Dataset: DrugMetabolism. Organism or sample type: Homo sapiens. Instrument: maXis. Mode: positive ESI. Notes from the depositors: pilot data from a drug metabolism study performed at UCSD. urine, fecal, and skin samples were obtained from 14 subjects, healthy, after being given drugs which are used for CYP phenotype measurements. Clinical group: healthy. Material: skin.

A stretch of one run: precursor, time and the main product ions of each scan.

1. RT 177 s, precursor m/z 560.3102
560.311 : 999; 558.324 : 22; 557.809 : 27
557.302 : 55; 549.819 : 11; 549.318 : 38
365.022 : 11; 362.991 : 6; 352.183 : 6
351.212 : 12; 351.180 : 22; 351.108 : 8
349.204 : 10; 349.166 : 25; 347.156 : 8
347.016 : 15; 337.109 : 6; 318.102 : 6
299.186 : 7; 298.171 : 9; 285.173 : 8
265.166 : 7; 254.143 : 15; 233.078 : 18
232.127 : 15; 221.139 : 26; 210.114 : 22
189.100 : 6; 188.103 : 29; 177.110 : 44
166.086 : 25; 146.092 : 11; 144.076 : 18
138.027 : 7; 133.084 : 51; 89.056 : 20

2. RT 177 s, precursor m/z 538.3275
536.313 : 150; 535.795 : 79; 535.293 : 90
535.248 : 59; 485.309 : 59; 477.257 : 52
467.866 : 48; 459.276 : 58; 353.226 : 49
327.132 : 58; 325.199 : 54; 325.175 : 52
265.158 : 123; 263.157 : 57; 243.149 : 162
233.076 : 76; 230.070 : 319; 222.136 : 55
221.138 : 280; 219.120 : 54; 205.130 : 48
199.125 : 418; 177.112 : 470; 168.107 : 80
164.102 : 70; 155.097 : 418; 146.091 : 102
138.033 : 48; 134.084 : 74; 133.083 : 999
124.076 : 188; 111.072 : 60; 102.064 : 198
90.061 : 108; 89.055 : 674; 87.038 : 85

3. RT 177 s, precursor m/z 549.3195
339.116 : 34; 338.109 : 139; 337.191 : 32
337.105 : 999; 233.078 : 132; 232.131 : 44
199.123 : 36; 188.100 : 82; 177.110 : 58
166.089 : 122; 144.076 : 71; 133.083 : 140
89.055 : 118

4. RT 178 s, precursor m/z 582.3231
582.323 : 999; 580.792 : 5; 580.344 : 50
579.838 : 48; 579.315 : 92; 572.333 : 17
571.832 : 28; 571.334 : 32; 421.155 : 7
351.174 : 5; 337.108 : 18; 276.155 : 15
267.160 : 13; 254.143 : 24; 232.127 : 16
229.071 : 6; 221.137 : 7; 210.117 : 18
188.104 : 35; 177.109 : 29; 166.088 : 18
144.076 : 15; 133.083 : 27; 89.056 : 21

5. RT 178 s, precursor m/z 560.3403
557.826 : 110; 557.306 : 59; 549.821 : 39
549.313 : 81; 545.973 : 37; 351.216 : 56
351.178 : 127; 349.160 : 82; 337.095 : 88
327.198 : 42; 313.067 : 38; 309.193 : 41
265.165 : 225; 243.149 : 130; 239.154 : 45
233.082 : 45; 221.136 : 272; 199.124 : 236
178.117 : 79; 177.112 : 625; 168.108 : 41
166.091 : 53; 155.097 : 281; 151.099 : 44
146.091 : 137; 144.072 : 48; 134.089 : 53
133.083 : 999; 124.077 : 169; 117.088 : 83
113.055 : 52; 111.071 : 43; 102.064 : 213
90.057 : 41; 89.055 : 683; 87.039 : 185

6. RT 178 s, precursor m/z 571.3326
571.332 : 90; 569.356 : 83; 569.301 : 155
568.302 : 203; 481.263 : 64; 366.140 : 112
365.138 : 443; 361.161 : 83; 337.104 : 215
335.175 : 96; 309.067 : 82; 283.174 : 67
276.157 : 252; 265.168 : 171; 254.145 : 174
252.155 : 67; 243.153 : 74; 233.076 : 74
232.129 : 452; 221.137 : 510; 211.117 : 108
210.115 : 838; 199.121 : 153; 189.109 : 111
188.102 : 858; 184.076 : 73; 178.117 : 115
177.110 : 627; 175.096 : 149; 166.089 : 452
155.098 : 96; 144.075 : 513; 133.084 : 999
131.071 : 108; 89.056 : 770; 87.038 : 196

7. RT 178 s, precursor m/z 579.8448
577.298 : 170; 571.841 : 704; 571.330 : 530
569.358 : 259; 569.319 : 178; 567.309 : 178
523.312 : 210; 461.477 : 178; 421.157 : 259
381.149 : 158; 367.219 : 182; 367.101 : 166
366.148 : 206; 357.137 : 178; 337.106 : 797
310.140 : 170; 307.194 : 174; 287.185 : 166
276.155 : 214; 271.107 : 162; 267.153 : 400
254.137 : 324; 250.150 : 198; 243.153 : 166
232.133 : 255; 221.140 : 388; 210.117 : 170
188.098 : 275; 177.110 : 615; 166.085 : 303
144.075 : 615; 134.090 : 210; 133.083 : 999
117.087 : 170; 89.055 : 680

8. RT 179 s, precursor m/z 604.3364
604.336 : 999; 602.360 : 53; 601.856 : 94
601.326 : 69; 594.347 : 15; 593.846 : 30
593.342 : 60; 386.224 : 5; 365.141 : 7
351.211 : 6; 337.109 : 8; 335.185 : 7
298.171 : 8; 276.156 : 12; 265.149 : 6
254.143 : 20; 232.129 : 18; 221.144 : 9
210.117 : 33; 188.104 : 19; 177.111 : 18
166.089 : 26; 144.076 : 12; 133.084 : 37
89.056 : 37

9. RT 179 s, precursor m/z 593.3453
593.340 : 356; 590.853 : 59; 590.822 : 87
590.314 : 157; 589.816 : 116; 381.189 : 57
365.132 : 63; 351.179 : 58; 337.110 : 73
309.194 : 63; 283.170 : 57; 277.103 : 62
276.157 : 162; 267.154 : 76; 265.162 : 60
254.145 : 210; 243.149 : 59; 232.130 : 391
221.138 : 170; 210.116 : 205; 199.123 : 145
188.101 : 618; 177.110 : 552; 175.092 : 112
166.088 : 523; 155.095 : 62; 144.075 : 748
134.086 : 58; 133.083 : 999; 124.078 : 63
117.086 : 61; 89.056 : 683

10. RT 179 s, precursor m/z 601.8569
601.856 : 999; 600.301 : 86; 599.888 : 120
599.373 : 84; 599.328 : 81; 598.367 : 74
598.291 : 83; 597.145 : 66; 594.356 : 105
593.846 : 235; 593.345 : 471; 582.356 : 88
579.353 : 66; 571.349 : 67; 391.212 : 69
371.073 : 81; 365.137 : 280; 349.133 : 64
335.184 : 67; 320.182 : 122; 298.171 : 209
276.153 : 69; 232.128 : 67; 221.138 : 115
210.115 : 181; 188.104 : 268; 177.109 : 272
166.090 : 403; 155.093 : 103; 144.075 : 216
133.085 : 457; 89.054 : 339; 87.038 : 73

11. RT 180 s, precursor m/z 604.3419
604.336 : 999; 602.358 : 73; 601.846 : 70
601.325 : 67; 593.843 : 30; 593.345 : 43
485.295 : 21; 371.228 : 19; 353.217 : 17
310.195 : 16; 309.189 : 26; 287.182 : 21
283.182 : 18; 265.163 : 48; 254.145 : 32
243.152 : 61; 221.138 : 155; 219.123 : 18
210.115 : 17; 199.126 : 163; 188.103 : 20
178.112 : 45; 177.111 : 313; 175.093 : 22
168.107 : 25; 166.087 : 24; 155.097 : 89
146.091 : 26; 144.080 : 18; 134.086 : 45
133.083 : 396; 131.068 : 22; 124.078 : 63
102.065 : 29; 89.056 : 225; 87.042 : 18

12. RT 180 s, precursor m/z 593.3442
591.350 : 116; 591.303 : 154; 589.811 : 95
437.243 : 100; 435.223 : 100; 391.182 : 95
366.142 : 91; 365.134 : 232; 351.181 : 170
337.195 : 111; 337.103 : 279; 327.206 : 91
298.176 : 93; 283.179 : 136; 281.181 : 141
281.133 : 93; 277.102 : 136; 276.157 : 279
254.147 : 343; 245.134 : 89; 243.148 : 100
232.131 : 488; 221.138 : 386; 210.116 : 390
188.099 : 438; 177.110 : 583; 175.092 : 166
168.107 : 91; 166.089 : 829; 156.102 : 91
149.090 : 98; 144.078 : 461; 133.084 : 999
89.054 : 604

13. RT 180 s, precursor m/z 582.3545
580.350 : 99; 580.307 : 106; 579.844 : 70
579.334 : 215; 489.588 : 67; 475.183 : 62
397.247 : 75; 374.168 : 68; 367.153 : 62
338.105 : 63; 337.108 : 168; 337.085 : 99
323.147 : 63; 321.171 : 79; 309.184 : 75
298.673 : 62; 276.148 : 62; 267.154 : 97
265.168 : 121; 243.153 : 267; 221.138 : 349
199.125 : 498; 178.110 : 132; 177.111 : 749
177.084 : 72; 155.097 : 101; 146.092 : 262
143.103 : 94; 133.083 : 999; 131.062 : 63
124.078 : 335; 107.066 : 63; 102.064 : 63
89.056 : 498; 87.040 : 178; 80.054 : 62

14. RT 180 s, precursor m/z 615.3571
615.361 : 220; 613.352 : 119; 612.324 : 219
611.818 : 117; 604.871 : 68; 595.324 : 68
391.200 : 63; 305.146 : 82; 298.169 : 122
295.683 : 62; 293.149 : 67; 283.179 : 79
276.156 : 273; 265.164 : 124; 254.142 : 360
243.153 : 119; 233.134 : 109; 232.129 : 448
230.156 : 111; 221.139 : 247; 210.115 : 694
188.102 : 573; 177.111 : 579; 175.095 : 63
166.090 : 561; 155.097 : 162; 144.076 : 356
139.074 : 63; 133.083 : 999; 124.079 : 72
117.085 : 73; 89.055 : 530

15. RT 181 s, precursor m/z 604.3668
602.266 : 99; 601.830 : 113; 601.331 : 166
601.259 : 90; 532.992 : 90; 446.174 : 94
433.233 : 87; 397.244 : 87; 365.112 : 85
352.176 : 104; 351.211 : 246; 351.176 : 97
340.237 : 90; 337.103 : 170; 335.176 : 108
317.117 : 94; 316.146 : 83; 289.130 : 83
285.146 : 106; 283.178 : 120; 277.106 : 336
265.165 : 129; 261.109 : 78; 243.151 : 465
221.141 : 387; 199.126 : 267; 196.073 : 78
177.113 : 656; 168.103 : 127; 155.098 : 488
149.101 : 83; 133.083 : 999; 117.093 : 120
102.063 : 163; 89.057 : 419; 87.041 : 173

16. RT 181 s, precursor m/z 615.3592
613.361 : 285; 612.854 : 132; 612.331 : 190
611.820 : 237; 549.814 : 127; 479.240 : 140
437.235 : 117; 409.196 : 110; 399.179 : 115
394.406 : 117; 388.150 : 137; 385.129 : 122
321.190 : 110; 305.139 : 180; 284.167 : 132
283.173 : 390; 277.107 : 470; 276.154 : 260
254.147 : 327; 243.154 : 157; 232.128 : 365
221.138 : 287; 210.117 : 584; 188.103 : 754
183.102 : 107; 177.111 : 549; 175.093 : 140
167.070 : 107; 166.089 : 402; 144.075 : 282
134.085 : 195; 133.083 : 999; 131.068 : 107
99.041 : 107; 89.055 : 787; 81.030 : 107

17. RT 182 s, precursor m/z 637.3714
637.374 : 447; 635.846 : 75; 635.403 : 95
634.836 : 119; 634.338 : 102; 633.839 : 170
627.844 : 70; 581.308 : 75; 572.230 : 68
353.221 : 77; 338.111 : 70; 337.109 : 110
321.164 : 123; 298.170 : 140; 296.076 : 70
295.696 : 156; 287.167 : 77; 276.156 : 258
265.163 : 163; 255.144 : 79; 254.143 : 172
243.150 : 188; 232.128 : 294; 230.062 : 74
222.140 : 91; 221.138 : 217; 210.116 : 226
188.102 : 280; 177.110 : 421; 166.090 : 326
144.075 : 105; 133.084 : 999; 131.066 : 72
121.088 : 70; 117.088 : 123; 89.054 : 435

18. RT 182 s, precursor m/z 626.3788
624.035 : 235; 623.330 : 32; 623.030 : 999
622.031 : 61; 541.008 : 62; 331.202 : 34
265.164 : 36; 243.147 : 58; 221.137 : 42
199.123 : 57; 177.111 : 155; 164.102 : 32
155.097 : 70; 133.083 : 216; 89.056 : 194
87.038 : 46

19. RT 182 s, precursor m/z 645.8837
645.880 : 251; 644.368 : 115; 644.016 : 108
637.866 : 111; 637.369 : 93; 549.324 : 79
504.256 : 69; 391.179 : 64; 353.220 : 72
342.205 : 63; 337.104 : 166; 327.198 : 64
309.187 : 102; 305.132 : 130; 277.099 : 72
265.164 : 183; 243.148 : 250; 239.109 : 70
233.077 : 63; 221.140 : 300; 199.124 : 193
188.105 : 164; 179.072 : 63; 177.109 : 961
166.089 : 158; 164.104 : 70; 155.097 : 177
144.067 : 80; 134.092 : 91; 133.083 : 999
131.068 : 98; 124.077 : 150; 117.087 : 112
102.063 : 202; 89.055 : 767; 87.039 : 76

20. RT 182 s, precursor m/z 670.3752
670.377 : 999; 668.397 : 78; 667.898 : 107
667.420 : 16; 667.364 : 72; 659.875 : 13
659.381 : 57; 615.344 : 10; 607.366 : 10
412.938 : 11; 353.216 : 11; 353.188 : 12
351.165 : 12; 343.214 : 9; 320.187 : 11
298.171 : 14; 283.179 : 18; 276.157 : 16
265.169 : 14; 254.139 : 12; 243.149 : 37
232.129 : 25; 221.140 : 47; 212.134 : 11
210.118 : 31; 199.126 : 13; 199.062 : 10
188.104 : 23; 177.112 : 98; 166.093 : 14
163.075 : 11; 155.097 : 37; 144.079 : 12
133.083 : 86; 89.057 : 65; 87.039 : 15

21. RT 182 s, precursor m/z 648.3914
646.384 : 106; 645.877 : 161; 645.362 : 67
629.869 : 43; 617.329 : 61; 601.398 : 50
488.807 : 51; 472.262 : 58; 467.918 : 42
409.122 : 49; 365.140 : 55; 349.181 : 47
345.168 : 42; 338.106 : 124; 337.104 : 999
335.177 : 75; 335.141 : 73; 307.160 : 50
305.138 : 67; 267.114 : 51; 265.166 : 66
257.161 : 44; 243.155 : 194; 221.136 : 302
219.121 : 45; 210.111 : 61; 199.124 : 101
178.113 : 55; 177.112 : 489; 166.095 : 41
155.095 : 148; 142.093 : 68; 133.083 : 483
131.064 : 50; 124.079 : 66; 89.056 : 327

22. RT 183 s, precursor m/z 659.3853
659.382 : 122; 657.360 : 128; 657.204 : 93
656.897 : 143; 656.865 : 152; 656.350 : 178
655.861 : 187; 570.849 : 82; 544.914 : 126
405.224 : 96; 399.105 : 98; 359.144 : 137
351.180 : 96; 343.102 : 195; 311.128 : 85
298.173 : 132; 276.155 : 109; 271.093 : 109
254.153 : 85; 243.153 : 154; 232.128 : 328
221.129 : 100; 210.117 : 473; 201.118 : 137
199.063 : 137; 188.101 : 506; 181.047 : 999
177.108 : 482; 169.086 : 82; 166.090 : 321
157.099 : 122; 133.081 : 640; 131.074 : 80
119.083 : 106; 89.054 : 549; 87.044 : 93

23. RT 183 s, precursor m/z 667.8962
667.895 : 325; 666.368 : 100; 664.340 : 59
659.379 : 96; 628.134 : 69; 591.228 : 54
463.243 : 71; 423.275 : 55; 397.766 : 54
389.235 : 54; 351.204 : 62; 351.176 : 113
337.108 : 89; 265.163 : 231; 261.143 : 79
243.150 : 167; 243.122 : 61; 221.139 : 369
210.109 : 65; 203.139 : 72; 199.124 : 258
183.112 : 105; 177.108 : 466; 157.085 : 82
155.096 : 297; 146.093 : 106; 134.087 : 115
133.085 : 999; 131.064 : 62; 124.077 : 133
117.092 : 55; 105.068 : 65; 89.055 : 569
87.039 : 113; 83.043 : 86; 81.029 : 62

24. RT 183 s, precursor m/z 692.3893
692.388 : 999; 690.409 : 76; 689.909 : 101
689.377 : 75; 681.897 : 22; 681.391 : 36
637.883 : 15; 547.324 : 17; 407.202 : 28
401.255 : 16; 377.198 : 23; 353.276 : 16
349.163 : 18; 337.106 : 16; 335.189 : 17
327.207 : 15; 265.165 : 29; 265.139 : 20
243.152 : 33; 221.130 : 74; 219.118 : 15
199.125 : 56; 188.100 : 75; 181.048 : 15
177.110 : 95; 175.091 : 17; 166.087 : 36
155.099 : 53; 149.097 : 15; 146.091 : 26
133.083 : 159; 127.072 : 28; 124.079 : 30
102.067 : 27; 97.053 : 15; 89.055 : 206

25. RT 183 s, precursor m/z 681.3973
681.387 : 134; 679.369 : 167; 678.871 : 175
677.862 : 355; 633.378 : 112; 601.386 : 107
429.748 : 109; 371.112 : 127; 369.187 : 101
367.205 : 119; 366.137 : 228; 365.182 : 129
365.133 : 999; 363.179 : 112; 351.224 : 104
351.146 : 142; 339.395 : 122; 338.114 : 101
337.103 : 365; 337.055 : 101; 329.238 : 104
317.731 : 124; 254.141 : 177; 241.113 : 114
232.131 : 256; 223.130 : 104; 210.116 : 162
188.100 : 198; 177.109 : 368; 175.100 : 114
166.087 : 426; 151.099 : 107; 144.075 : 309
143.070 : 107; 133.086 : 320; 89.057 : 322

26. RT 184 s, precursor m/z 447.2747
445.255 : 124; 445.231 : 100; 444.904 : 97
403.184 : 62; 402.244 : 127; 379.204 : 67
371.225 : 65; 349.159 : 59; 331.224 : 71
313.235 : 63; 312.226 : 531; 302.105 : 57
283.176 : 63; 263.125 : 62; 245.147 : 55
240.167 : 57; 233.078 : 55; 221.137 : 87
209.116 : 59; 209.086 : 76; 199.128 : 106
197.162 : 68; 187.085 : 59; 177.114 : 449
175.091 : 55; 155.096 : 225; 146.094 : 89
140.104 : 71; 133.083 : 999; 124.078 : 241
102.067 : 135; 91.090 : 98; 90.087 : 311
89.055 : 535; 87.039 : 86; 80.050 : 122

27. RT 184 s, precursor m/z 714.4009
714.402 : 999; 712.420 : 136; 711.922 : 182
711.396 : 64; 711.340 : 18; 703.882 : 26
703.419 : 37; 682.388 : 18; 549.127 : 16
518.302 : 14; 502.213 : 13; 457.293 : 14
397.244 : 18; 394.227 : 18; 377.197 : 14
377.174 : 14; 371.117 : 19; 369.217 : 28
367.207 : 28; 344.188 : 13; 265.158 : 14
247.166 : 14; 243.148 : 20; 221.137 : 33
177.111 : 70; 159.098 : 16; 159.078 : 16
155.094 : 20; 133.083 : 166; 117.072 : 17
115.076 : 15; 111.069 : 18; 107.056 : 13
95.045 : 15; 89.056 : 41; 87.039 : 13

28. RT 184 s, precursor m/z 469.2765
467.262 : 999; 467.193 : 85; 453.255 : 85
453.197 : 85; 302.194 : 81; 279.080 : 94
265.118 : 140; 261.112 : 398; 253.096 : 133
251.128 : 103; 248.134 : 94; 234.078 : 81
232.130 : 243; 210.119 : 195; 199.091 : 94
196.082 : 94; 191.771 : 83; 188.102 : 201
178.113 : 98; 177.110 : 396; 175.093 : 162
168.107 : 160; 166.086 : 216; 155.099 : 173
151.107 : 114; 146.089 : 313; 144.076 : 254
135.084 : 87; 133.084 : 697; 131.077 : 83
124.078 : 479; 89.056 : 787; 80.052 : 269

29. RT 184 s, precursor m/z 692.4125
690.389 : 306; 689.887 : 213; 689.379 : 178
689.338 : 220; 681.389 : 171; 498.509 : 128
484.310 : 132; 475.014 : 128; 445.934 : 142
402.163 : 132; 387.139 : 124; 384.193 : 139
383.207 : 124; 381.232 : 164; 381.144 : 171
377.161 : 242; 366.148 : 128; 365.190 : 199
351.213 : 199; 349.212 : 199; 347.184 : 142
337.108 : 128; 243.149 : 380; 221.129 : 324
211.135 : 142; 199.121 : 292; 192.131 : 189
188.101 : 164; 177.111 : 640; 175.102 : 242
169.083 : 132; 157.092 : 128; 144.075 : 196
133.083 : 999; 102.064 : 267; 89.054 : 533

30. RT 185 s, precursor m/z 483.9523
482.259 : 297; 481.988 : 79; 481.927 : 392
481.274 : 241; 481.246 : 258; 441.147 : 69
287.159 : 60; 283.183 : 67; 276.154 : 62
255.144 : 89; 254.139 : 113; 232.130 : 188
221.137 : 161; 219.118 : 81; 210.114 : 95
208.125 : 106; 199.121 : 112; 199.096 : 69
188.101 : 382; 177.110 : 385; 166.090 : 334
155.100 : 185; 146.092 : 190; 144.075 : 427
133.083 : 999; 131.066 : 59; 124.077 : 222
102.063 : 318; 89.056 : 670; 80.047 : 109

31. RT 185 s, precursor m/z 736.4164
736.411 : 999; 734.424 : 91; 734.252 : 23
733.931 : 98; 733.402 : 41; 692.640 : 23
691.423 : 21; 674.410 : 22; 632.066 : 24
591.592 : 24; 583.818 : 25; 540.330 : 23
484.791 : 25; 483.213 : 24; 472.192 : 29
426.007 : 21; 407.207 : 22; 365.188 : 38
364.239 : 25; 359.224 : 25; 353.225 : 30
331.705 : 25; 319.205 : 21; 305.147 : 24
271.163 : 23; 265.165 : 48; 243.151 : 28
221.139 : 112; 188.108 : 26; 177.110 : 150
155.099 : 45; 151.071 : 34; 144.074 : 25
133.083 : 237; 117.088 : 21; 89.055 : 138

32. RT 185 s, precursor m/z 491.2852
489.247 : 102; 488.584 : 36; 350.203 : 38
313.217 : 42; 279.157 : 52; 265.163 : 37
243.152 : 39; 233.078 : 78; 232.133 : 43
221.137 : 193; 210.117 : 77; 203.125 : 37
199.122 : 126; 190.117 : 37; 188.102 : 82
186.114 : 51; 178.113 : 74; 177.112 : 578
175.090 : 58; 168.106 : 134; 166.088 : 47
155.097 : 274; 146.092 : 309; 144.074 : 94
135.086 : 43; 134.089 : 56; 133.084 : 999
131.067 : 46; 124.078 : 630; 117.087 : 38
111.071 : 94; 107.069 : 58; 102.063 : 377
89.055 : 972; 87.039 : 127; 80.051 : 153

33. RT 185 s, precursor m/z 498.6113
498.607 : 919; 496.937 : 489; 496.601 : 532
496.259 : 61; 495.216 : 57; 482.260 : 60
276.155 : 56; 265.167 : 98; 243.116 : 56
232.130 : 148; 221.138 : 251; 210.115 : 182
199.125 : 180; 193.118 : 64; 188.104 : 407
178.114 : 65; 177.111 : 439; 168.105 : 157
166.090 : 321; 155.096 : 413; 146.091 : 224
144.073 : 613; 133.084 : 976; 131.067 : 63
124.076 : 272; 111.069 : 179; 102.064 : 317
90.060 : 119; 89.055 : 999; 80.050 : 265

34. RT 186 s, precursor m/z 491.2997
491.298 : 108; 489.249 : 106; 489.214 : 69
400.975 : 51; 397.222 : 50; 373.184 : 48
334.095 : 61; 313.218 : 74; 267.053 : 53
249.146 : 67; 249.116 : 99; 233.075 : 65
222.138 : 75; 221.135 : 113; 219.784 : 53
217.105 : 64; 210.116 : 74; 199.125 : 190
188.103 : 50; 186.118 : 67; 177.111 : 574
175.093 : 67; 166.090 : 87; 159.100 : 59
155.100 : 342; 154.031 : 56; 151.072 : 48
146.091 : 98; 133.083 : 999; 131.067 : 140
124.078 : 291; 111.070 : 97; 102.063 : 223
89.055 : 739; 87.038 : 51; 80.050 : 265

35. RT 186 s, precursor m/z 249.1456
249.146 : 999; 247.084 : 41; 247.039 : 21
232.076 : 23; 231.146 : 28; 230.074 : 39
228.084 : 19; 216.097 : 15; 206.117 : 14
203.132 : 14; 193.098 : 24; 192.914 : 16
178.981 : 23; 171.043 : 17; 137.089 : 33
122.100 : 15; 121.062 : 18; 109.097 : 21
108.048 : 21

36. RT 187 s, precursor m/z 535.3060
533.279 : 184; 533.251 : 132; 532.959 : 116
532.614 : 189; 518.938 : 117; 518.602 : 98
337.105 : 104; 265.145 : 262; 250.801 : 99
236.128 : 106; 232.130 : 266; 221.137 : 328
219.121 : 179; 210.118 : 302; 206.781 : 108
199.124 : 215; 188.101 : 276; 177.111 : 567
166.090 : 639; 155.097 : 138; 146.096 : 189
144.075 : 363; 133.083 : 999; 102.063 : 200
89.054 : 646; 87.040 : 142

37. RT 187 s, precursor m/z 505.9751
504.305 : 75; 504.230 : 107; 503.266 : 115
503.178 : 73; 500.590 : 75; 449.219 : 70
443.186 : 72; 424.182 : 67; 422.215 : 70
353.216 : 91; 349.193 : 87; 333.121 : 85
299.128 : 77; 265.165 : 109; 239.156 : 79
221.139 : 308; 200.127 : 70; 199.125 : 286
190.120 : 119; 188.099 : 83; 177.111 : 999
175.098 : 79; 168.105 : 210; 164.099 : 177
161.044 : 79; 155.097 : 717; 147.087 : 79
146.092 : 266; 135.068 : 67; 134.086 : 70
133.084 : 816; 124.078 : 389; 102.064 : 358
89.056 : 874; 87.039 : 101; 80.049 : 91

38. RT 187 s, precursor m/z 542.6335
542.635 : 999; 540.963 : 275; 540.627 : 347
526.298 : 41; 337.104 : 85; 265.166 : 31
254.142 : 32; 243.148 : 39; 232.128 : 69
221.138 : 78; 210.114 : 154; 199.117 : 42
188.103 : 221; 177.111 : 331; 168.104 : 46
166.089 : 247; 155.093 : 78; 146.091 : 104
144.075 : 229; 133.082 : 501; 124.077 : 83
102.063 : 92; 89.056 : 288; 87.039 : 45
80.050 : 46

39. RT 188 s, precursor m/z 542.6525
540.957 : 540; 540.626 : 643; 479.237 : 134
393.205 : 186; 337.108 : 359; 287.152 : 123
254.144 : 219; 243.132 : 195; 233.077 : 131
232.130 : 235; 221.140 : 356; 210.115 : 681
199.124 : 214; 193.112 : 156; 188.102 : 727
178.110 : 109; 177.111 : 893; 175.094 : 280
166.088 : 943; 155.096 : 373; 151.064 : 186
146.092 : 227; 144.074 : 767; 133.083 : 936
124.078 : 323; 117.086 : 133; 102.066 : 308
90.056 : 154; 89.055 : 999; 87.041 : 94
80.051 : 191

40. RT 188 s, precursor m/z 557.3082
557.309 : 999; 555.636 : 221; 555.304 : 278
554.955 : 35; 554.329 : 42; 349.184 : 40
276.158 : 33; 265.159 : 51; 254.140 : 33
243.151 : 71; 232.127 : 74; 221.140 : 145
213.789 : 35; 210.113 : 180; 199.129 : 63
188.101 : 255; 178.114 : 46; 177.110 : 335
168.105 : 58; 166.089 : 160; 155.098 : 137
146.093 : 61; 144.074 : 216; 134.087 : 74
133.083 : 469; 131.068 : 40; 124.078 : 122
102.062 : 72; 89.055 : 179; 87.039 : 70
